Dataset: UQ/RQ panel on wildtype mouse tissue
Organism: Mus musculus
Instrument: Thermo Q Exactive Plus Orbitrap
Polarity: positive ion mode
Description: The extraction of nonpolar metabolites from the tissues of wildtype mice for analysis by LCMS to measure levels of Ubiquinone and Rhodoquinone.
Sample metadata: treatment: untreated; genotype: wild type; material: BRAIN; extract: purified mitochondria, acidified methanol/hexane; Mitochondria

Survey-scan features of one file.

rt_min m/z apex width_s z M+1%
6.89 662.609 2.5e4 22 - -
6.90 636.589 8.2e4 15 - -
6.90 670.626 6.2e4 42 - -
6.91 950.827 4.6e4 8 1 75
6.92 611.580 8.1e4 38 - -
6.93 679.485 3.7e4 9 - -
6.93 604.525 3.6e4 15 - -
6.93 819.600 3.0e4 71 - -
6.93 909.755 2.8e4 9 - -
6.93 609.609 2.7e4 19 - -
6.93 777.586 2.4e4 57 - -
6.93 946.708 2.4e4 6 - -
6.93 972.746 2.3e4 7 - -
6.94 927.820 3.0e4 7 - -
6.96 908.778 3.1e4 12 - -
6.98 928.850 3.6e4 9 - -
6.98 929.751 3.4e4 9 - -
6.99 923.750 8.8e4 8 - -
6.99 615.625 7.3e4 9 - -
6.99 686.400 6.6e4 32 - -
6.99 963.717 5.9e4 9 1 84
6.99 926.820 4.7e4 23 1 60
6.99 903.833 4.4e4 11 - -
6.99 618.628 4.2e4 47 - -
6.99 931.765 4.1e4 10 1 52
6.99 669.431 3.8e4 3 - -
6.99 732.554 3.8e4 250 - -
6.99 658.510 3.7e4 135 - -
6.99 947.746 3.6e4 6 - -
6.99 946.721 3.1e4 6 - -
6.99 820.603 2.9e4 5 - -
6.99 858.671 2.7e4 18 1 45
6.99 687.389 2.7e4 24 - -
6.99 645.499 2.5e4 23 - -
6.99 930.732 2.4e4 16 - -
6.99 775.577 2.3e4 81 - -
7.00 791.547 3.4e4 44 - -
7.00 947.739 3.3e4 14 1 68
7.00 704.517 3.1e4 172 1 51
7.00 713.446 3.0e4 58 - -
